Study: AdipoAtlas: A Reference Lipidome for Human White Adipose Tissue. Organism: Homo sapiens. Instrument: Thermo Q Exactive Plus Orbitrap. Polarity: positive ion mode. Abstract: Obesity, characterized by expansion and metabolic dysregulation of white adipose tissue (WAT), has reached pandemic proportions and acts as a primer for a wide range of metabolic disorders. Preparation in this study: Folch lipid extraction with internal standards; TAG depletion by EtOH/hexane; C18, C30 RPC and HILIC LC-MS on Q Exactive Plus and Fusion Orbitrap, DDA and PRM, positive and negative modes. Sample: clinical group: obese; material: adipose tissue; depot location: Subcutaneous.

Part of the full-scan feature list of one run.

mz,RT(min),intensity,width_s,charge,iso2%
214.085,19.98,1.5e6,9,-,-
616.564,20.02,8.9e5,10,1,14
118.065,20.07,2.0e6,3,-,-
184.073,20.07,2.0e6,7,-,-
114.092,20.07,1.6e6,6,-,-
852.643,20.07,6.4e5,15,1,-
774.637,20.08,2.3e6,17,1,15
214.084,20.08,1.6e6,8,-,-
594.582,20.08,8.6e5,8,1,-
654.566,20.08,6.3e5,12,1,-
160.023,20.09,7.9e5,22,-,-
141.000,20.10,5.3e6,8,-,-
215.089,20.10,1.7e6,151,-,-
214.095,20.10,1.4e6,6,-,-
836.167,20.11,8.8e5,9,-,-
749.624,20.11,8.0e5,16,-,-
149.023,20.13,2.5e6,9,-,-
903.653,20.14,2.9e6,17,1,-
816.694,20.14,1.8e6,12,1,-
920.710,20.14,7.8e5,9,-,-
199.189,20.15,1.8e6,16,-,-
620.597,20.16,2.3e6,9,1,10
970.725,20.16,2.1e6,9,-,-
184.073,20.17,1.6e6,4,1,-
158.154,20.17,9.3e5,158,-,-
602.587,20.17,8.8e5,10,1,-
642.579,20.18,2.5e6,9,1,-
748.621,20.18,1.7e6,19,-,-
971.729,20.18,1.5e6,8,-,-
851.640,20.18,1.3e6,17,-,-
832.663,20.18,9.2e5,8,1,14
766.655,20.18,7.5e5,13,1,15
631.527,20.18,7.1e5,8,1,-
771.610,20.18,6.1e5,15,-,-
626.572,20.18,5.5e5,11,1,-
214.085,20.20,1.6e6,6,-,-
102.092,20.21,4.2e6,6,1,-
114.092,20.21,1.6e6,8,-,-
184.073,20.21,1.4e6,4,-,-
219.174,20.21,9.8e5,70,-,-
214.084,20.23,1.6e6,19,-,-
141.000,20.24,5.2e6,7,-,-
214.095,20.24,1.4e6,10,-,-
680.582,20.25,5.9e5,10,1,17
114.092,20.29,1.5e6,3,-,-
159.011,20.30,2.5e6,27,-,-
877.637,20.33,2.3e6,19,-,-
184.073,20.33,2.2e6,5,1,-
141.000,20.35,5.2e6,7,-,-
118.065,20.36,1.9e6,9,-,-
816.647,20.36,1.0e6,18,-,-
199.189,20.37,1.8e6,22,1,-
184.073,20.37,1.8e6,2,-,-
790.678,20.37,1.2e6,15,-,-
825.624,20.37,1.0e6,13,-,-
810.152,20.37,8.6e5,11,1,-
102.092,20.38,2.7e6,4,-,-
149.023,20.38,2.5e6,6,-,-
184.073,20.40,1.9e6,5,-,-
878.641,20.40,1.2e6,18,-,-
827.699,20.40,1.2e6,16,1,18
806.647,20.40,1.1e6,10,1,-
823.160,20.40,9.1e5,15,-,-
508.545,20.42,6.2e5,12,1,-
612.556,20.43,6.9e5,2,1,-
160.023,20.43,7.6e5,3,-,-
102.092,20.46,2.8e6,4,-,-
159.011,20.46,2.4e6,10,-,-
114.092,20.46,1.5e6,6,-,-
159.030,20.49,1.1e6,9,-,-
214.095,20.50,1.6e6,18,-,-
159.011,20.51,2.3e6,3,-,-
114.092,20.51,1.7e6,5,-,-
339.289,20.51,9.4e5,15,-,-
651.532,20.52,6.5e5,8,1,-
601.516,20.54,2.1e6,10,1,6
596.561,20.54,1.0e6,10,1,8
141.000,20.56,5.2e6,4,-,-
214.095,20.56,1.3e6,12,-,-
103.956,20.56,1.1e6,96,-,-
214.084,20.56,1.7e6,20,-,-
159.011,20.57,2.5e6,11,-,-
149.023,20.58,2.7e6,7,-,-
226.951,20.58,2.1e6,6,-,-
816.703,20.58,5.6e5,19,1,-
575.501,20.59,6.6e5,10,1,-
102.092,20.60,2.5e6,9,-,-
114.092,20.60,1.6e6,5,-,-
214.085,20.60,1.6e6,7,-,-
634.640,20.60,7.3e5,11,-,-
118.065,20.61,2.1e6,3,-,-
214.085,20.61,1.6e6,7,-,-
158.154,20.61,9.6e5,16,-,-
666.603,20.62,9.8e5,9,1,-
672.561,20.62,6.2e5,10,1,-
633.637,20.62,3.3e6,10,-,-
223.096,20.62,1.4e6,17,-,-
171.149,20.64,8.6e5,57,-,-
670.590,20.64,5.6e5,10,-,-
654.616,20.65,4.1e6,9,1,12
